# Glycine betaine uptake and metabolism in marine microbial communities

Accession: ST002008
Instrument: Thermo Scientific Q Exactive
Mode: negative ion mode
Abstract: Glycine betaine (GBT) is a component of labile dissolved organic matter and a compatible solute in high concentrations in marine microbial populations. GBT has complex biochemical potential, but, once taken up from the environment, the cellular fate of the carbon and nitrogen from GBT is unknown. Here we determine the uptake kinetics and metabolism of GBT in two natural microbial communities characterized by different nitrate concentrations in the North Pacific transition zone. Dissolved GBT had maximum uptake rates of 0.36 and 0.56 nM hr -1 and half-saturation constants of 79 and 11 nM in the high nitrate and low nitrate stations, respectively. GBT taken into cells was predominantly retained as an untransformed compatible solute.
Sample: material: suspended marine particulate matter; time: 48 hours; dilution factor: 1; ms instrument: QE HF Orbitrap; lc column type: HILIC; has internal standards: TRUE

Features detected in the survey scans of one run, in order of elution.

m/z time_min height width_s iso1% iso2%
346.878 13.41 2.5e5 25 - -
196.935 13.41 1.0e5 11 - -
60.967 13.43 2.5e5 8 - -
132.983 13.43 2.0e5 97 - -
202.073 13.43 1.6e5 7 - -
280.906 13.44 3.4e5 49 - -
286.889 13.44 2.1e5 39 - -
294.878 13.46 1.8e5 15 - -
125.899 13.46 9.1e4 9 - -
96.056 13.48 1.3e5 11 - -
65.997 13.49 2.6e5 5 - -
114.019 13.49 2.0e5 53 - -
100.039 13.49 1.1e5 8 - -
227.916 13.51 1.7e5 57 - -
146.072 13.52 2.6e5 13 - -
173.083 13.52 2.4e5 8 - -
133.040 13.52 2.4e5 8 - -
216.089 13.52 2.3e5 8 - -
116.024 13.52 1.8e5 11 - -
166.062 13.52 1.1e5 11 - -
66.009 13.57 5.6e5 9 - -
82.040 13.57 5.3e5 9 - -
81.045 13.57 4.6e5 10 - -
100.985 13.57 3.3e5 150 - -
108.019 13.57 2.6e5 6 - -
187.062 13.57 2.6e5 15 - -
99.019 13.57 2.4e5 18 - -
161.046 13.57 2.4e5 8 - -
125.035 13.57 2.3e5 10 - -
121.040 13.57 2.2e5 6 - -
96.008 13.57 2.1e5 10 - -
111.019 13.57 2.1e5 8 - -
97.040 13.57 1.9e5 14 - -
137.035 13.57 1.3e5 15 - -
255.901 13.57 1.3e5 8 - -
122.035 13.59 6.1e5 6 - -
159.067 13.59 5.9e5 8 - -
133.051 13.59 5.8e5 4 - -
136.051 13.59 5.8e5 5 - -
157.051 13.59 5.7e5 4 - -
171.067 13.59 5.6e5 5 - -
175.062 13.59 5.2e5 4 - -
82.029 13.59 4.8e5 5 - -
186.078 13.59 4.8e5 8 - -
123.055 13.59 4.4e5 5 - -
90.009 13.59 4.3e5 7 - -
162.067 13.59 3.6e5 4 - -
160.051 13.59 3.4e5 8 - -
107.024 13.59 3.2e5 8 - -
144.056 13.59 3.0e5 12 - -
147.067 13.59 2.6e5 10 - -
93.008 13.59 2.5e5 8 - -
190.073 13.59 2.1e5 5 - -
256.891 13.59 2.0e5 45 - -
177.078 13.59 2.0e5 15 - -
134.072 13.59 1.5e5 8 - -
210.059 13.59 1.5e5 8 - -
171.138 13.59 1.2e5 7 - -
272.924 13.59 1.1e5 30 - -
61.004 13.60 2.0e5 13 - -
394.851 13.60 1.1e5 10 - -
222.930 13.60 1.0e5 7 - -
277.890 13.62 1.5e5 9 - -
300.895 13.62 1.5e5 16 - -
171.991 13.63 4.0e5 10 - -
112.985 13.63 2.1e5 15 - -
166.957 13.63 1.5e5 53 - -
190.918 13.63 8.6e4 8 - -
280.898 13.65 1.6e5 15 - -
214.080 13.68 1.6e5 21 - -
264.900 13.68 1.6e5 28 - -
312.903 13.68 1.2e5 18 - -
288.887 13.73 1.3e5 8 - -
253.903 13.76 1.4e5 8 - -
297.886 13.76 1.3e5 5 - -
330.872 13.77 1.5e5 8 - -
60.967 13.79 4.0e5 12 - -
289.897 13.79 1.4e5 10 - -
203.929 13.79 1.3e5 6 - -
190.918 13.81 1.4e5 7 - -
211.918 13.81 1.2e5 8 - -
196.935 13.81 1.1e5 8 - -
117.018 13.82 1.2e5 19 - -
61.027 13.84 3.3e5 31 - -
88.003 13.84 1.4e5 9 - -
80.916 13.84 1.0e5 8 - -
149.046 13.85 1.5e5 11 - -
125.899 13.85 1.0e5 21 - -
61.017 13.87 5.9e5 8 - -
61.998 13.87 2.2e5 6 - -
85.028 13.87 1.3e5 10 - -
82.029 13.88 3.7e5 8 - -
110.035 13.88 2.1e5 14 - -
129.091 13.88 1.3e5 7 - -
131.035 13.90 5.3e5 8 - -
159.067 13.90 4.1e5 8 - -
107.024 13.90 2.9e5 14 - -
162.067 13.90 2.8e5 11 - -
175.062 13.90 2.7e5 7 - -
177.078 13.90 2.4e5 9 - -
124.051 13.90 2.4e5 11 - -
189.078 13.90 2.4e5 9 - -
144.056 13.90 1.6e5 5 - -
97.040 13.90 1.5e5 6 - -
367.036 13.92 3.2e5 12 - -
87.008 13.92 1.7e5 81 - -
224.906 13.93 2.5e5 8 - -
198.078 13.93 1.5e5 10 - -
96.008 13.93 1.1e5 8 - -
158.934 13.95 3.0e5 8 - -
176.932 13.95 2.4e5 8 - -
112.985 13.95 1.4e5 8 - -
171.138 13.95 1.2e5 21 - -
192.910 13.96 2.9e5 8 - -
258.882 13.96 1.4e5 8 - -
112.998 13.96 1.1e5 9 - -
142.972 13.99 2.9e5 6 - -
149.008 13.99 1.6e5 7 - -
238.945 14.01 3.9e5 4 - -
336.860 14.01 3.2e5 5 - -
98.966 14.01 1.5e5 4 - -
339.905 14.03 2.1e5 17 - -
216.897 14.09 5.8e5 18 - -
81.045 14.09 4.2e5 13 - -
227.997 14.09 3.7e5 17 - -
97.009 14.10 5.1e5 17 - -
91.021 14.10 2.6e5 22 - -
228.000 14.12 3.8e5 12 - -
218.905 14.12 3.7e5 24 - -
95.951 14.12 2.7e5 7 - -
314.877 14.14 4.5e5 25 - -
93.033 14.14 2.6e5 25 - -
114.935 14.14 2.3e5 42 - -
210.059 14.14 1.5e5 10 - -
232.875 14.15 5.2e5 19 - -
81.952 14.15 3.4e5 13 - -
84.008 14.15 2.0e5 78 - -
100.959 14.17 3.7e5 12 - -
332.838 14.17 2.5e5 8 - -
195.629 14.17 1.4e5 6 - -
292.896 14.18 4.8e5 15 - -
195.931 14.18 4.7e5 11 - -
101.060 14.20 2.4e5 32 - -
88.003 14.20 2.4e5 14 - -
198.927 14.20 2.3e5 11 - -
198.919 14.23 2.9e5 13 - -
60.979 14.23 2.6e5 16 - -
98.966 14.25 2.7e5 12 - -
213.073 14.25 2.5e5 27 - -
60.966 14.26 4.7e5 18 - -
194.878 14.26 1.5e5 7 - -
60.967 14.28 5.9e5 20 - -
96.909 14.28 2.9e5 6 - -
112.985 14.33 2.0e5 39 - -
259.840 14.34 1.7e5 7 - -
196.885 14.39 2.0e5 9 - -
434.814 14.41 2.9e5 9 - -
228.000 14.41 2.5e5 22 - -
88.003 14.41 2.1e5 27 - -
72.008 14.41 1.2e5 18 - -
336.860 14.44 4.2e5 10 - -
450.792 14.44 1.9e5 10 - -
184.007 14.44 1.6e5 32 - -
103.998 14.46 2.0e5 23 - -
162.067 14.46 1.5e5 9 - -
238.879 14.47 2.2e5 6 - -
149.008 14.47 1.7e5 10 - -
254.857 14.47 1.4e5 12 - -
171.139 14.47 1.4e5 20 - -
116.933 14.47 1.4e5 10 - -
176.932 14.49 2.2e5 15 - -
238.891 14.49 1.9e5 9 - -
210.908 14.51 1.1e5 12 - -
158.934 14.52 3.2e5 15 - -
105.935 14.52 1.7e5 18 - -
84.008 14.52 1.5e5 14 - -
60.763 14.52 1.5e5 18 - -
100.039 14.52 1.0e5 16 - -
92.024 14.54 6.0e5 13 - -
134.035 14.54 5.8e5 4 - -
96.969 14.54 5.2e5 65 - -
122.035 14.54 5.0e5 4 - -
159.067 14.54 4.1e5 12 - -
110.035 14.54 3.7e5 7 - -
99.019 14.54 3.6e5 6 - -
108.019 14.54 3.2e5 10 - -
258.882 14.54 1.7e5 15 - -
111.019 14.55 1.5e5 9 - -
249.970 14.55 1.5e5 20 - -
92.050 14.55 1.2e5 12 - -
199.170 14.55 1.1e5 12 - -
61.028 14.57 1.9e5 10 - -
191.019 14.60 1.9e5 14 - -
242.905 14.60 1.8e5 26 - -
189.040 14.60 1.1e5 9 - -
256.237 14.60 1.0e5 12 - -
61.017 14.62 3.7e5 31 - -
60.967 14.62 2.9e5 20 - -
192.910 14.63 2.1e5 26 - -
107.043 14.65 3.1e5 17 - -
137.035 14.65 1.8e5 10 - -
216.089 14.65 1.6e5 10 - -
107.037 14.65 1.3e5 14 - -
68.013 14.68 6.3e5 7 - -
148.051 14.68 6.0e5 6 - -
81.045 14.68 4.7e5 14 - -
95.024 14.68 3.7e5 8 - -
190.073 14.68 2.4e5 22 - -
184.062 14.68 1.6e5 8 - -
161.046 14.68 1.5e5 8 - -
256.911 14.68 1.2e5 8 - -
146.024 14.68 1.1e5 27 - -
60.967 14.70 2.4e5 9 - -
166.957 14.73 1.2e5 11 - -
60.973 14.75 2.0e5 21 - -
61.011 14.77 2.0e5 20 - -
210.059 14.77 1.7e5 84 - -
61.006 14.77 1.6e5 11 - -
72.992 14.77 1.2e5 9 - -
328.880 14.78 1.2e5 11 - -
206.952 14.80 1.0e5 9 - -
72.008 14.81 1.3e5 9 - -
99.019 14.83 2.5e5 9 - -
144.056 14.83 2.4e5 22 - -
172.062 14.83 2.1e5 24 - -
224.907 14.83 1.9e5 28 - -
114.935 14.83 1.8e5 44 - -
264.900 14.83 1.5e5 31 - -
183.067 14.83 1.3e5 17 - -
191.093 14.83 1.3e5 11 - -
64.000 14.86 1.8e5 19 - -
215.074 14.86 1.8e5 52 - -
61.004 14.89 5.7e5 4 - -
119.060 14.89 1.3e5 10 - -
159.067 14.93 5.9e5 8 - -
118.040 14.93 5.9e5 6 - -
150.067 14.93 5.6e5 5 - -
133.051 14.93 5.6e5 10 - -
147.067 14.93 5.2e5 5 - -
130.040 14.93 4.9e5 22 - -
124.051 14.93 4.9e5 6 - -
189.078 14.93 4.4e5 6 - -
108.019 14.93 3.7e5 13 - -
121.040 14.93 3.5e5 13 - -
187.062 14.93 3.4e5 9 - -
90.009 14.93 3.0e5 12 - -
173.046 14.93 2.9e5 20 - -
162.067 14.93 2.9e5 7 - -
93.008 14.93 2.9e5 5 - -
198.078 14.93 2.5e5 11 - -
201.078 14.93 2.5e5 10 - -
146.072 14.93 2.4e5 17 - -
146.035 14.93 2.4e5 13 - -
173.083 14.93 2.4e5 14 - -
161.046 14.93 2.2e5 13 - -
133.059 14.93 1.9e5 10 - -
213.089 14.93 1.7e5 10 - -
92.049 14.93 1.0e5 5 - -
61.036 14.94 2.9e5 56 - -
136.939 14.96 1.2e5 6 - -
240.871 14.99 1.1e5 12 - -
157.123 15.03 3.8e5 128 - -
82.029 15.04 6.0e5 6 - -
177.078 15.04 2.7e5 5 - -
129.091 15.04 1.4e5 52 - -
89.023 15.04 9.4e4 11 - -
123.055 15.06 5.8e5 5 - -
81.045 15.06 5.4e5 6 - -
95.024 15.06 4.5e5 10 - -
86.024 15.06 4.5e5 8 - -
125.035 15.06 2.6e5 12 - -
227.996 15.06 1.9e5 50 - -
117.018 15.06 1.9e5 38 - -
272.924 15.07 1.0e5 7 - -
76.990 15.09 1.5e5 31 - -
214.081 15.10 1.8e5 42 - -
339.871 15.10 1.0e5 9 - -
211.918 15.12 2.0e5 18 - -
182.955 15.12 1.1e5 11 - -
157.051 15.14 5.9e5 7 - -
134.035 15.14 5.8e5 7 - -
82.040 15.14 4.9e5 11 - -
107.024 15.14 4.3e5 4 - -
162.067 15.14 3.8e5 3 - -
147.067 15.14 3.8e5 9 - -
175.062 15.14 3.6e5 11 - -
124.051 15.14 3.5e5 5 - -
189.078 15.14 3.4e5 11 - -
149.046 15.14 3.2e5 4 - -
138.066 15.14 3.2e5 11 - -
88.003 15.14 2.1e5 11 - -
198.078 15.14 2.0e5 6 - -
146.035 15.14 1.6e5 9 - -
111.055 15.15 3.9e5 11 - -
110.035 15.15 3.3e5 6 - -
166.062 15.15 2.3e5 4 - -
96.008 15.15 2.1e5 25 - -
84.008 15.15 1.9e5 42 - -
202.073 15.15 1.8e5 5 - -
103.003 15.15 1.1e5 13 - -
140.965 15.17 4.1e5 90 - -
172.976 15.17 1.9e5 14 - -
227.916 15.17 1.5e5 11 - -
93.033 15.19 3.1e5 32 - -
294.904 15.19 1.4e5 10 - -
286.889 15.20 1.7e5 12 - -
339.905 15.20 1.5e5 21 - -
312.902 15.20 1.1e5 14 - -
286.923 15.20 8.1e4 5 - -
135.944 15.26 4.3e5 46 - -
236.915 15.26 1.2e5 11 - -
296.884 15.26 9.8e4 8 - -
61.027 15.28 3.5e5 27 - -
60.973 15.28 1.7e5 25 - -
105.935 15.28 1.1e5 15 - -
203.929 15.28 1.1e5 8 - -
136.939 15.28 8.2e4 8 - -
107.024 15.30 4.2e5 5 - -
111.019 15.30 1.9e5 10 - -
166.062 15.30 1.5e5 11 - -
112.998 15.30 1.5e5 24 - -
134.071 15.30 1.1e5 5 - -
72.008 15.30 1.1e5 7 - -
137.035 15.31 2.5e5 10 - -
114.019 15.31 2.2e5 32 - -
67.029 15.31 1.9e5 9 - -
116.024 15.31 1.3e5 6 - -
96.056 15.31 1.3e5 6 - -
87.019 15.31 1.2e5 30 - -
120.971 15.31 1.0e5 5 - -
60.957 15.33 2.7e5 11 - -
60.978 15.33 2.2e5 33 - -
249.970 15.33 1.4e5 10 - -
112.985 15.34 1.7e5 8 - -
92.050 15.34 1.3e5 38 - -
314.882 15.34 1.1e5 12 - -
210.078 15.36 1.6e5 11 - -
227.998 15.37 2.0e5 38 - -
166.957 15.37 1.5e5 13 - -
235.905 15.39 1.4e5 20 - -
288.887 15.39 1.3e5 21 - -
108.039 15.39 9.8e4 9 - -
130.040 15.41 5.9e5 8 - -
157.051 15.41 5.3e5 8 - -
133.051 15.41 5.2e5 4 - -
118.040 15.41 5.1e5 7 - -
159.067 15.41 4.9e5 6 - -
186.078 15.41 4.7e5 5 - -
149.046 15.41 4.2e5 8 - -
162.067 15.41 3.6e5 7 - -
108.019 15.41 2.9e5 13 - -
202.073 15.41 2.8e5 5 - -
93.008 15.41 2.6e5 5 - -
198.078 15.41 2.5e5 11 - -
216.089 15.41 2.1e5 11 - -
172.062 15.41 2.0e5 5 - -
144.056 15.41 1.9e5 12 - -
146.035 15.41 1.9e5 11 - -
173.046 15.41 1.8e5 11 - -
152.046 15.41 1.8e5 5 - -
75.993 15.41 1.6e5 22 - -
161.046 15.41 1.5e5 9 - -
133.040 15.41 1.5e5 13 - -
100.039 15.41 1.3e5 9 - -
119.060 15.41 1.3e5 8 - -
158.934 15.42 1.3e5 11 - -
176.932 15.42 1.2e5 13 - -
89.023 15.44 9.1e4 5 - -
264.900 15.45 1.8e5 42 - -
211.918 15.45 1.1e5 8 - -
256.891 15.48 2.3e5 144 - -
394.851 15.48 1.5e5 10 - -
184.007 15.48 1.4e5 37 - -
61.003 15.50 5.6e5 6 - -
64.000 15.50 1.6e5 30 - -
203.929 15.52 1.3e5 5 - -
141.001 15.53 9.0e4 13 - -
116.933 15.53 8.6e4 7 - -
60.957 15.55 3.5e5 10 - -
339.905 15.55 1.2e5 9 - -
134.035 15.59 5.3e5 5 - -
110.035 15.59 4.0e5 6 - -
288.887 15.59 1.4e5 15 - -
294.904 15.59 9.2e4 9 - -
148.961 15.61 3.7e5 225 - -
227.916 15.61 1.8e5 39 - -
119.024 15.63 1.8e5 13 - -
60.967 15.64 2.4e5 44 - -
103.998 15.66 1.4e5 13 - -
256.237 15.66 1.2e5 11 - -
123.055 15.67 6.3e5 6 - -
222.915 15.67 5.8e5 214 - -
107.024 15.67 5.8e5 4 - -
157.051 15.67 5.4e5 8 - -
110.035 15.67 5.1e5 7 - -
186.078 15.67 5.1e5 5 - -
124.051 15.67 4.9e5 5 - -
81.045 15.67 4.9e5 4 - -
175.062 15.67 4.8e5 5 - -
82.040 15.67 4.8e5 6 - -
